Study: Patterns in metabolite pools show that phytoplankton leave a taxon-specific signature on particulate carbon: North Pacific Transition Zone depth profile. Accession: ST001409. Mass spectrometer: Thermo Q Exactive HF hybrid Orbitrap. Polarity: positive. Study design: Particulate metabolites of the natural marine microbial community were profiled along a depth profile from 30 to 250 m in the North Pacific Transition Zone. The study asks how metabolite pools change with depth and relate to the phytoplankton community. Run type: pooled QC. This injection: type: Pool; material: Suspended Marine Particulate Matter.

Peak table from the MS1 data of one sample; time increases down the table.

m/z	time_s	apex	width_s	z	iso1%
136.022	474	4.2e4	7	-	-
284.295	474	3.8e4	12	-	-
394.189	474	3.7e4	10	-	-
232.119	475	7.8e4	69	-	-
632.216	475	6.7e4	38	-	-
164.082	475	6.5e4	86	-	-
266.223	475	6.1e4	122	-	-
312.910	475	5.6e4	49	-	-
243.207	475	5.1e4	43	-	-
429.279	475	5.0e4	41	-	-
165.077	475	4.3e4	23	-	-
176.118	475	4.1e4	6	-	-
196.144	475	3.8e4	7	-	-
219.124	475	3.6e4	9	-	-
624.699	476	1.2e5	36	-	-
291.070	476	1.1e5	19	-	-
218.139	476	8.9e4	20	-	-
202.084	476	6.2e4	10	-	-
195.113	476	5.3e4	72	-	-
104.107	476	4.6e4	20	-	-
95.086	476	3.9e4	7	-	-
330.141	477	1.1e5	19	-	-
175.098	477	7.1e4	78	-	-
91.030	477	5.2e4	23	-	-
182.129	477	5.0e4	25	-	-
110.080	477	4.9e4	23	-	-
137.107	477	4.9e4	73	-	-
336.326	477	4.5e4	13	-	-
275.103	477	4.1e4	6	-	-
341.104	477	3.7e4	9	-	-
138.174	477	3.7e4	11	-	-
425.178	478	1.7e5	61	-	-
208.116	478	1.6e5	16	-	-
206.100	478	1.1e5	9	-	-
578.274	478	1.0e5	89	-	-
357.098	478	9.0e4	54	-	-
240.143	478	6.0e4	68	-	-
134.118	478	5.9e4	70	-	-
114.128	478	5.8e4	25	-	-
634.271	478	5.3e4	40	-	-
156.102	478	4.5e4	32	-	-
230.150	478	4.0e4	22	-	-
194.092	478	3.9e4	16	-	-
243.135	478	3.7e4	14	-	-
233.140	478	3.6e4	10	-	-
191.089	479	1.2e5	11	-	-
133.076	479	1.2e5	16	-	-
416.185	479	1.0e5	14	-	-
84.058	479	8.4e4	128	-	-
230.096	479	6.8e4	21	-	-
208.100	479	6.1e4	18	-	-
285.181	479	5.3e4	40	-	-
159.092	479	4.9e4	11	-	-
516.148	479	4.8e4	8	-	-
137.935	479	4.7e4	10	-	-
92.050	479	4.6e4	10	-	-
249.185	479	4.4e4	16	-	-
144.081	479	4.2e4	9	-	-
143.154	479	3.7e4	13	-	-
93.058	480	9.8e4	15	-	-
161.092	480	8.2e4	40	-	-
385.197	480	5.1e4	21	-	-
98.097	480	4.8e4	35	-	-
122.060	480	4.7e4	24	-	-
185.201	480	4.5e4	12	-	-
117.103	480	4.3e4	9	-	-
149.931	480	3.8e4	35	-	-
201.025	480	1.7e5	11	-	-
110.060	480	1.3e5	46	-	-
174.124	480	8.1e4	18	-	-
167.154	480	7.6e4	70	-	-
153.102	480	6.9e4	81	-	-
141.102	480	6.8e4	32	-	-
227.539	480	5.4e4	9	-	-
244.119	480	5.2e4	73	-	-
120.066	480	5.1e4	33	-	-
730.243	480	4.1e4	12	-	-
236.910	480	4.0e4	40	-	-
141.034	480	3.8e4	5	-	-
168.065	480	3.7e4	11	-	-
172.133	481	1.4e5	24	-	-
137.637	481	1.1e5	8	-	-
138.475	481	9.2e4	14	-	-
134.071	481	7.4e4	47	-	-
115.051	481	6.2e4	73	-	-
698.689	481	5.6e4	8	-	-
122.097	481	5.3e4	32	-	-
277.199	481	5.3e4	129	-	-
159.077	481	5.0e4	25	-	-
135.092	481	3.5e4	13	-	-
153.091	481	3.4e4	7	-	-
166.054	481	3.2e4	9	-	-
174.103	481	3.0e4	5	-	-
382.058	482	1.7e5	44	-	-
163.075	482	6.1e4	45	-	-
63.058	482	5.9e4	65	-	-
149.071	482	4.8e4	38	-	-
152.118	482	4.1e4	4	-	-
397.912	483	9.3e4	54	-	-
105.066	483	8.2e4	77	-	-
396.169	483	5.2e4	38	-	-
131.163	483	4.5e4	74	-	-
285.030	483	4.4e4	28	-	-
421.128	483	4.3e4	6	-	-
242.223	483	4.1e4	10	-	-
100.059	483	3.9e4	31	-	-
288.145	483	3.5e4	11	-	-
188.038	484	1.9e5	12	-	-
413.611	484	9.3e4	14	-	-
280.264	484	8.1e4	139	-	-
189.113	484	7.4e4	92	-	-
85.040	484	6.5e4	58	-	-
195.121	484	5.2e4	14	-	-
190.098	484	5.1e4	84	-	-
188.128	484	5.0e4	130	-	-
147.931	484	4.5e4	21	-	-
211.867	484	3.8e4	15	-	-
112.060	484	3.3e4	7	-	-
142.061	484	3.2e4	10	-	-
215.103	485	5.7e4	70	-	-
124.112	485	3.9e4	16	-	-
315.158	486	2.0e5	61	-	-
127.050	486	1.0e5	48	-	-
147.113	486	8.0e4	92	-	-
89.035	486	5.0e4	30	-	-
741.125	486	4.7e4	15	-	-
175.087	486	4.1e4	94	-	-
414.989	486	3.8e4	14	-	-
73.077	486	3.4e4	10	-	-
301.139	487	1.5e5	15	-	-
148.087	487	9.5e4	119	-	-
487.302	487	4.4e4	15	-	-
227.536	487	4.4e4	14	-	-
256.263	487	3.7e4	14	-	-
105.045	487	3.7e4	18	-	-
110.080	487	3.6e4	8	-	-
279.159	488	5.6e4	126	-	-
133.105	488	4.5e4	15	-	-
405.200	488	3.9e4	15	-	-
128.107	488	3.8e4	8	-	-
249.185	488	3.6e4	21	-	-
278.212	489	7.0e4	129	-	-
160.108	489	6.5e4	15	-	-
123.056	489	6.2e4	83	-	-
186.113	489	6.2e4	19	-	-
148.039	489	5.5e4	64	-	-
150.113	489	4.6e4	34	-	-
487.602	489	4.3e4	8	-	-
210.076	489	4.2e4	43	-	-
340.165	489	4.1e4	6	-	-
165.077	489	3.0e4	8	-	-
132.077	490	5.4e4	66	-	-
136.022	490	4.0e4	12	-	-
204.113	490	3.6e4	11	-	-
154.081	490	3.2e4	4	-	-
595.142	490	3.2e4	7	-	-
170.093	490	1.0e5	24	-	-
519.657	490	5.4e4	39	-	-
64.065	490	3.9e4	9	-	-
222.149	490	3.7e4	11	-	-
111.075	493	4.2e4	5	-	-
245.150	493	3.0e4	4	-	-
519.156	494	1.4e5	37	-	-
204.087	494	8.6e4	17	-	-
212.895	494	7.8e4	46	-	-
487.179	494	7.0e4	8	-	-
625.699	494	6.7e4	33	-	-
186.076	494	4.3e4	7	-	-
285.030	494	3.8e4	5	-	-
167.118	494	3.3e4	12	-	-
477.163	495	1.3e5	13	-	-
804.233	495	1.1e5	35	1	33
266.075	495	1.0e5	12	-	-
315.301	495	6.6e4	66	-	-
730.243	495	5.5e4	5	-	-
189.087	495	5.5e4	10	-	-
139.098	495	4.4e4	29	-	-
214.119	495	4.3e4	16	-	-
165.102	496	8.6e4	102	-	-
551.211	497	1.5e5	16	-	-
180.088	497	1.5e5	13	-	-
100.040	497	7.5e4	63	-	-
136.076	497	6.8e4	33	-	-
152.128	497	5.6e4	130	-	-
516.147	497	3.7e4	15	-	-
130.967	498	2.1e5	94	-	-
209.092	498	1.4e5	52	-	-
144.079	498	7.8e4	11	-	-
196.097	498	6.1e4	30	-	-
166.975	498	5.4e4	26	-	-
100.051	498	4.3e4	12	-	-
183.113	498	4.1e4	15	-	-
86.072	498	4.1e4	15	-	-
656.754	499	8.7e4	26	-	-
453.150	499	5.3e4	13	-	-
177.113	499	4.6e4	19	-	-
395.142	499	4.3e4	6	-	-
113.084	499	4.2e4	22	-	-
172.097	499	3.7e4	5	-	-
154.086	499	3.5e4	10	-	-
